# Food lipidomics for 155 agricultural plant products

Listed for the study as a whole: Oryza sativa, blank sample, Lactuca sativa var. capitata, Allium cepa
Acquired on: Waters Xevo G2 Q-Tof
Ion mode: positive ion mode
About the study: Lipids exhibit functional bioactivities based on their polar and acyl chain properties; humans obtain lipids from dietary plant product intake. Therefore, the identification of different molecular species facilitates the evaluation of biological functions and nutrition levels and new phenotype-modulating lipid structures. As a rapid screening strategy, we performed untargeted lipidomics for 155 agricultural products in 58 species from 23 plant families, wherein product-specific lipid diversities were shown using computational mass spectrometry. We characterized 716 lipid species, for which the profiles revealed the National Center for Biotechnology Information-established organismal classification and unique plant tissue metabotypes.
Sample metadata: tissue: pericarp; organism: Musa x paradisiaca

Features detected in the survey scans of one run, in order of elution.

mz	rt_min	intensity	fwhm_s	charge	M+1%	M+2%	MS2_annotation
1356.252	9.34	1.9e4	13	1	91	-
691.637	9.34	1.7e4	13	1	50	-
1400.295	9.38	3.6e3	15	-	-	-
904.835	9.38	3.2e3	10	-	-	-
830.774	9.41	1.5e4	8	1	71	17
726.710	9.41	1.1e4	10	-	-	-
905.832	9.41	3.3e3	10	-	-	-
1344.253	9.45	8.8e3	6	1	91	-
383.366	9.48	9.8e3	8	-	-	-
773.677	9.48	5.2e3	12	-	-	-
423.397	9.51	5.5e5	12	1	34	5
1375.296	9.51	5.4e4	10	1	106	51
696.662	9.51	3.1e4	10	1	53	15	C47H86NO2+
203.179	9.51	2.4e4	12	1	14	-
299.272	9.51	2.3e4	12	1	24	-
245.226	9.51	9.2e3	12	1	17	-
935.872	9.51	8.9e3	10	1	63	19
339.304	9.51	7.4e3	12	1	22	-
297.259	9.51	4.9e3	10	1	20	-
313.288	9.51	4.5e3	15	-	-	-
204.182	9.51	4.3e3	16	-	-	-
109.102	9.51	2.8e3	35	-	-	-
187.149	9.51	2.3e3	14	-	-	-
1358.271	9.54	5.4e4	10	1	104	52
1401.312	9.54	2.8e4	12	1	103	51
1384.280	9.54	9.8e3	15	1	110	52
367.336	9.54	2.7e3	12	1	24	-
341.318	9.54	2.6e3	37	-	-	-
722.679	9.59	2.6e4	15	1	62	19
1427.328	9.59	3.2e3	14	-	-	-
930.851	9.59	2.0e3	12	-	-	-
1429.330	9.59	1.9e3	11	-	-	-
1384.289	9.62	6.3e3	15	-	-	-
740.720	9.68	2.3e3	6	-	-	-
679.637	9.70	4.5e3	14	1	56	14
395.366	9.70	3.7e3	21	1	39	-
1332.258	9.74	2.8e3	10	1	89	-
1349.287	9.76	5.1e3	10	1	93	51
670.647	9.76	4.4e3	7	1	41	9
391.283	9.76	2.5e3	29	-	-	-
397.381	9.78	2.7e4	9	1	33	6
982.884	9.78	5.8e3	6	1	69	24
1323.268	9.78	2.4e3	7	1	95	49
932.863	9.89	2.4e3	5	-	-	-
391.279	9.90	1.9e3	5	-	-	-
858.807	9.93	8.0e3	5	1	68	-
395.368	9.95	2.2e3	4	-	-	-
409.382	10.01	1.2e5	10	1	35	5	C30H49+
1386.307	10.01	2.5e4	9	1	112	59
1403.332	10.01	2.4e4	9	1	102	57
693.654	10.01	2.2e4	10	1	52	11
710.680	10.01	1.5e4	11	1	56	13
203.179	10.01	5.1e3	9	1	21	-
285.258	10.01	4.3e3	11	1	20	-
205.195	10.01	3.9e3	11	1	14	-
191.179	10.01	3.9e3	11	1	12	-
217.194	10.01	3.8e3	9	1	15	-
189.163	10.01	3.3e3	11	1	13	-
177.163	10.01	2.3e3	10	-	-	-
149.132	10.01	2.2e3	10	-	-	-
219.211	10.04	3.2e3	10	1	21	-
231.211	10.04	2.7e3	10	1	16	-
1408.294	10.04	2.6e3	12	-	-	-
1059.003	10.10	3.7e3	10	1	81	-
958.878	10.10	2.7e3	10	1	62	36
984.901	10.12	1.9e3	5	1	81	41
383.366	10.20	2.6e3	5	-	-	-
217.195	10.23	2.1e3	12	-	-	-
423.398	10.24	1.0e5	9	1	37	7
1414.337	10.24	1.0e4	9	1	101	56
203.179	10.24	4.7e3	10	1	19	-
299.272	10.24	4.5e3	9	-	-	-
950.833	10.24	2.9e3	8	1	70	-
205.194	10.24	2.1e3	10	-	-	-
191.179	10.24	1.9e3	10	-	-	-
1431.363	10.26	1.2e4	9	1	119	61
1437.322	10.26	2.2e3	9	-	-	-
724.696	10.28	9.1e3	10	1	55	14
391.284	10.39	2.2e3	41	-	-	-
960.892	10.44	2.6e3	6	-	-	-
397.382	10.46	3.8e3	8	-	-	-
966.900	10.58	2.4e3	9	1	57	-
966.888	10.58	2.3e3	3	1	61	-
1125.043	10.60	3.3e3	6	1	88	-
1217.921	10.72	2.4e3	4	-	-	-
1127.061	10.73	8.2e3	6	1	89	44
1129.077	10.77	2.0e3	2	-	-	-
391.283	11.09	2.1e3	33	-	-	-
1193.107	11.27	3.1e3	6	1	94	-
1195.124	11.44	6.2e3	7	1	106	-
391.284	11.46	2.1e3	4	-	-	-
391.283	11.57	2.1e3	8	-	-	-
391.283	12.28	2.0e3	12	-	-	-
1263.187	12.32	2.8e3	8	-	-	-
1264.191	12.33	2.7e3	9	-	-	-
